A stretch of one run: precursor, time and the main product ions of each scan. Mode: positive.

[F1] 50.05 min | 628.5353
[203.119,46]
[237.022,583]
[238.024,204]
[239.034,338]
[269.183,60]
[270.161,53]
[311.038,44]
[313.066,69]
[341.249,1000]
[342.278,828]
[343.119,51]
[579.098,34]
[610.472,47]
[611.212,58]

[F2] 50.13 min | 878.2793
[267.013,100]
[280.974,211]
[297.075,52]
[341.021,151]
[355.035,1000]
[371.042,267]
[429.118,280]
[445.085,359]
[503.181,296]
[519.214,115]
[577.155,181]
[623.607,103]
[813.655,69]
[815.082,642]
[818.968,77]
[819.612,173]
[859.653,62]
[860.717,73]

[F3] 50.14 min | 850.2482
[281.026,102]
[340.989,59]
[355.035,294]
[356.046,299]
[371.027,69]
[372.065,94]
[429.084,65]
[430.067,90]
[445.061,85]
[446.161,117]
[504.121,123]
[577.293,80]
[578.115,89]
[666.629,55]
[814.791,67]
[816.176,1000]
[832.679,70]
[833.666,74]

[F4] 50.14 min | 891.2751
[482.756,49]
[562.500,69]
[611.820,67]
[672.806,68]
[706.612,193]
[707.724,1000]
[708.636,321]
[721.669,90]
[727.403,60]
[728.609,75]
[729.797,87]
[806.861,61]
[828.543,55]
[833.877,65]
[845.808,86]
[858.619,49]
[872.840,167]
[873.818,87]

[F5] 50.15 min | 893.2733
[292.096,181]
[383.274,296]
[605.063,213]
[605.692,229]
[608.422,241]
[630.598,1000]
[633.575,275]
[650.599,243]
[653.643,185]
[707.448,210]
[708.753,340]
[804.833,190]
[806.674,280]
[811.762,488]
[833.414,400]
[845.389,200]
[874.795,543]
[875.791,970]

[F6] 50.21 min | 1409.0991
[703.651,669]
[705.961,37]
[706.617,757]
[720.625,94]
[889.658,1000]
[890.460,36]

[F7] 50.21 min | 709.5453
[125.000,37]
[184.073,1000]
[185.077,354]
[186.077,316]
[187.081,37]

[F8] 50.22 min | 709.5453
[184.041,1000]
[185.037,446]
[186.021,339]
[187.003,62]

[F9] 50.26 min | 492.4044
[93.938,54]
[101.900,54]
[103.917,61]
[107.147,65]
[111.984,59]
[134.125,55]
[149.023,761]
[184.074,114]
[193.990,56]
[213.827,57]
[223.902,54]
[236.237,248]
[246.930,60]
[264.268,1000]
[282.279,163]
[295.045,54]

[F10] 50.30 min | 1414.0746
[706.597,587]
[707.565,1000]
[708.537,602]
[720.605,72]
[721.666,136]
[722.604,88]
[890.676,62]
[891.715,47]
[1354.946,48]

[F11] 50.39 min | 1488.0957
[706.548,792]
[720.606,133]
[781.459,35]
[782.588,1000]
[783.621,40]
[796.625,149]
[889.556,57]
[965.698,52]
[1429.202,66]

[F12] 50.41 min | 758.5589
[184.002,1000]
[184.997,231]
[185.967,86]
[280.989,137]
[429.044,81]
[503.116,151]
[699.557,35]

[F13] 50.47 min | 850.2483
[184.016,71]
[281.102,236]
[297.113,73]
[341.043,108]
[355.017,621]
[371.030,182]
[429.106,181]
[445.046,267]
[503.188,179]
[512.366,75]
[519.200,103]
[577.003,161]
[655.675,220]
[665.530,72]
[790.775,87]
[815.107,1000]
[831.640,82]
[832.663,104]

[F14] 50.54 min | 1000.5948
[285.069,131]
[522.434,182]
[551.764,203]
[675.692,114]
[692.291,135]
[701.439,125]
[719.572,139]
[743.200,113]
[744.713,261]
[754.557,150]
[767.878,145]
[830.556,111]
[852.715,117]
[912.597,138]
[942.015,397]
[955.129,134]
[982.743,1000]
[983.888,293]

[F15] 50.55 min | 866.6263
[183.958,269]
[355.083,60]
[357.039,67]
[540.646,202]
[541.592,342]
[542.554,565]
[562.773,67]
[565.171,62]
[575.570,64]
[681.595,1000]
[728.584,72]
[803.205,193]
[804.250,111]
[806.719,110]
[807.584,199]
[808.635,251]
[848.708,698]
[849.746,66]

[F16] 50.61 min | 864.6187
[540.614,319]
[679.692,281]
[702.721,40]
[805.594,59]
[806.700,1000]
[846.699,132]

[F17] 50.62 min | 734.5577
[183.992,1000]
[184.949,243]
[185.954,103]

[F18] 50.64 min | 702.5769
[184.106,148]
[521.531,65]
[522.619,77]
[540.674,45]
[561.571,215]
[683.813,46]
[684.654,1000]
[685.703,89]

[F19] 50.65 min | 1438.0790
[706.600,896]
[720.652,136]
[732.626,1000]
[746.664,140]
[889.686,61]
[915.716,65]
[1379.141,47]

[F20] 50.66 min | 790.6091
[91.054,33]
[93.070,33]
[95.086,41]
[119.085,36]
[133.101,31]
[184.073,1000]
[203.179,31]
[363.289,114]
[605.546,55]
[649.517,195]

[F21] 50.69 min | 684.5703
[118.050,97]
[252.268,119]
[253.272,117]
[254.275,35]
[264.269,909]
[265.272,1000]
[266.275,343]
[282.279,98]
[283.282,114]
[284.285,40]
[504.507,36]
[506.519,48]
[522.516,47]

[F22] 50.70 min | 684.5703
[264.267,614]
[265.237,627]
[266.222,141]
[428.965,49]
[491.542,38]
[492.543,31]
[503.545,1000]
[504.501,624]
[505.506,174]
[506.542,101]
[520.555,78]
[521.523,331]
[522.527,203]

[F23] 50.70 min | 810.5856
[125.000,45]
[184.073,1000]
[185.077,287]
[186.077,236]
[187.081,40]

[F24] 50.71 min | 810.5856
[184.028,1000]
[184.988,366]
[186.009,239]
[186.931,46]

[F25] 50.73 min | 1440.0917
[706.605,593]
[707.606,958]
[708.621,495]
[720.593,82]
[721.721,148]
[722.626,85]
[732.660,596]
[733.631,1000]
[734.621,677]
[746.669,91]
[747.675,133]
[748.657,97]
[890.710,68]
[891.748,41]
[915.792,31]
[916.730,71]
[917.787,38]
[1381.141,142]

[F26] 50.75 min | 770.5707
[183.962,1000]
[645.545,68]
[646.529,422]
[711.469,154]

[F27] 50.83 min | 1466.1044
[732.636,606]
[733.642,1000]
[734.630,575]
[746.610,84]
[747.625,150]
[748.619,91]
[915.703,33]
[916.707,61]
[917.650,42]
[1407.165,47]

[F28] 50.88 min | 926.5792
[478.404,194]
[550.549,183]
[551.332,76]
[623.592,60]
[639.695,59]
[666.460,93]
[683.437,63]
[732.629,135]
[807.587,244]
[847.752,101]
[850.672,103]
[866.587,205]
[867.680,342]
[889.289,60]
[890.696,70]
[897.716,103]
[898.691,81]
[908.767,1000]

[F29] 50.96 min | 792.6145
[184.019,509]
[184.963,53]
[605.601,34]
[606.593,41]
[607.730,231]
[609.616,53]
[623.594,1000]
[649.585,54]
[650.602,89]
[651.570,691]
[732.706,61]
[733.521,257]
[734.601,197]
[774.573,236]
[775.530,42]

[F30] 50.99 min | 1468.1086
[98.984,34]
[125.000,102]
[184.073,1000]
[185.077,216]
[186.077,108]

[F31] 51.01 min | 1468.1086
[732.605,220]
[733.644,714]
[734.628,1000]
[735.627,704]
[736.652,286]
[747.645,91]
[748.654,134]
[749.692,134]
[750.630,48]
[916.701,36]
[917.792,54]
[918.736,53]
[1409.154,73]

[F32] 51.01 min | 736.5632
[184.073,1000]
[185.077,319]
[186.077,349]
[187.081,90]

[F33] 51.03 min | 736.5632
[183.999,1000]
[185.007,445]
[186.030,449]
[187.105,100]
[677.543,125]

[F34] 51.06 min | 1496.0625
[706.781,132]
[732.695,885]
[734.731,43]
[746.630,105]
[748.663,274]
[762.533,153]
[763.506,44]
[764.629,1000]
[778.781,142]
[790.634,104]
[947.770,104]
[1093.395,43]
[1129.921,405]
[1295.905,42]
[1421.180,57]
[1425.923,47]
[1437.102,123]
[1450.248,44]

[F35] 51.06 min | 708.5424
[125.000,31]
[184.073,1000]
[185.077,265]
[186.077,130]

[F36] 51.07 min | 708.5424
[184.041,1000]
[185.019,312]
[186.014,150]

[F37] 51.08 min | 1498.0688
[732.605,530]
[733.652,130]
[734.590,62]
[746.714,125]
[748.663,44]
[749.659,57]
[764.779,43]
[765.534,100]
[766.606,1000]
[780.725,120]
[792.747,31]
[915.871,58]
[949.759,47]
[1131.687,48]
[1439.198,53]

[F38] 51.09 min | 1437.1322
[704.769,37]
[705.655,672]
[719.689,47]
[732.614,986]
[733.588,58]
[746.714,95]
[915.699,1000]
[916.845,65]
[917.727,32]

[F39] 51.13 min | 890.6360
[184.025,117]
[550.463,99]
[551.512,124]
[629.726,94]
[650.554,73]
[705.536,752]
[706.797,129]
[707.664,543]
[734.788,154]
[746.584,180]
[808.688,88]
[814.670,89]
[827.772,119]
[830.657,182]
[831.729,242]
[832.744,400]
[872.661,1000]
[873.674,72]

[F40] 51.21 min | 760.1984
[183.998,1000]
[185.003,154]
[266.914,38]
[340.998,40]
[355.021,346]
[371.064,388]
[429.085,105]
[445.089,169]
[700.613,40]

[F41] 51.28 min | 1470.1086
[98.985,75]
[125.000,115]
[184.073,1000]
[185.077,255]
[186.078,131]
[247.806,47]
[433.407,60]
[465.225,52]
[497.986,45]
[554.228,61]
[574.110,45]
[657.165,50]
[956.881,52]
[1072.168,47]
[1211.815,52]
[1244.296,52]
[1295.901,59]
[1296.983,197]

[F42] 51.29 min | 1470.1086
[705.930,92]
[732.585,263]
[733.714,217]
[734.645,712]
[735.691,1000]
[736.756,578]
[737.788,603]
[738.654,130]
[747.755,104]
[748.706,78]
[749.621,210]
[750.812,75]
[764.860,267]
[765.765,99]
[832.757,67]
[918.836,105]
[947.826,78]
[1104.004,80]

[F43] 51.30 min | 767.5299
[184.039,129]
[624.599,181]
[625.611,169]
[626.578,1000]

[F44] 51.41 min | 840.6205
[655.590,1000]
[656.252,41]
[699.564,183]
[782.632,359]

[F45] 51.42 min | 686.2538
[184.064,324]
[237.044,120]
[342.009,91]
[355.082,397]
[356.163,79]
[357.194,175]
[371.124,671]
[429.158,694]
[430.157,242]
[431.106,736]
[562.538,292]
[609.127,1000]
[626.664,319]
[627.583,84]
[637.227,97]
[667.823,115]
[668.825,154]
[669.637,84]

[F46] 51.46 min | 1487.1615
[571.524,31]
[705.594,558]
[719.626,42]
[754.567,162]
[755.568,155]
[782.610,1000]
[783.605,43]
[796.617,98]
[965.656,972]
[966.619,63]
[967.701,40]

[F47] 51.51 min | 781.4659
[184.014,279]
[185.069,57]
[597.542,95]
[598.595,178]
[640.539,64]
[721.578,330]
[722.561,1000]
[763.678,76]

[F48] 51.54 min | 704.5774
[184.026,1000]
[185.023,157]
[686.586,143]

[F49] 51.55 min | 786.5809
[120.966,51]
[125.000,48]
[164.008,70]
[184.073,1000]
[185.077,379]
[186.077,385]
[187.081,88]
[623.502,57]
[645.484,167]

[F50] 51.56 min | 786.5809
[184.045,680]
[185.026,308]
[186.016,298]
[187.010,60]
[645.573,796]
[663.567,75]
[743.526,1000]

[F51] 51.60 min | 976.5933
[403.123,193]
[481.426,320]
[717.320,261]
[718.751,172]
[720.707,339]
[781.866,200]
[793.893,379]
[819.155,177]
[820.736,254]
[848.605,193]
[858.759,263]
[878.830,188]
[899.729,172]
[902.883,237]
[917.584,602]
[928.786,239]
[942.857,232]
[958.888,1000]

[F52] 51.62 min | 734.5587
[184.006,1000]
[185.016,283]
[185.982,110]

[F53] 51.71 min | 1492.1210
[732.638,564]
[733.652,902]
[734.640,522]
[746.667,80]
[747.661,153]
[748.711,73]
[758.727,609]
[759.681,1000]
[760.648,559]
[772.797,95]
[773.757,143]
[774.664,77]
[916.734,57]
[917.798,35]
[942.767,59]
[943.761,40]
[1433.259,113]

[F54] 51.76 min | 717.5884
[183.998,1000]
[576.526,101]
[699.614,127]

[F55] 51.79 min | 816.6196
[184.024,507]
[184.939,30]
[496.438,39]
[629.592,90]
[630.653,109]
[631.666,759]
[633.526,36]
[675.560,1000]
[676.333,39]
[756.580,187]
[757.550,258]
[758.611,833]
[780.710,37]
[797.661,47]
[798.639,279]
[799.720,30]

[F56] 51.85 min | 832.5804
[183.999,1000]
[355.049,32]
[647.588,38]
[648.526,47]
[771.683,40]
[772.561,312]
[773.521,144]

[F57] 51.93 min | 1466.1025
[706.643,155]
[707.643,250]
[708.621,133]
[732.627,602]
[733.617,1000]
[734.637,670]
[746.657,95]
[747.635,128]
[748.681,104]
[758.634,147]
[759.628,311]
[760.652,171]
[774.698,38]
[916.739,46]
[917.741,53]
[942.821,41]
[943.688,39]
[1407.290,92]

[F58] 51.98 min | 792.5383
[184.051,197]
[649.576,98]
[650.648,146]
[651.607,1000]

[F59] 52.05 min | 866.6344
[184.014,238]
[478.422,58]
[526.453,50]
[650.560,96]
[653.675,58]
[681.656,1000]
[682.439,54]
[683.683,51]
[725.673,767]
[769.120,44]
[790.592,56]
[805.380,68]
[806.727,94]
[807.488,88]
[808.734,377]
[830.773,76]
[848.645,388]
[849.416,40]

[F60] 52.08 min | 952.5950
[284.190,338]
[325.192,393]
[353.168,277]
[598.610,354]
[635.518,247]
[677.655,403]
[718.655,308]
[758.662,366]
[759.838,253]
[769.544,591]
[824.629,230]
[864.892,283]
[892.661,355]
[893.612,729]
[916.683,288]
[923.506,367]
[934.795,1000]
[935.662,701]

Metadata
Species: Mus musculus
MS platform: LTQ Orbitrap Velos Pro
Study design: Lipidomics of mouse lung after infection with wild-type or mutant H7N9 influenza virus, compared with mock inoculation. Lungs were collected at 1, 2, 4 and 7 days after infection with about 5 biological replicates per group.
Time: 7 days
Material: lung
Method: lipidomics LC-MS/MS positive mode, LTQ Orbitrap Velos Pro
Title: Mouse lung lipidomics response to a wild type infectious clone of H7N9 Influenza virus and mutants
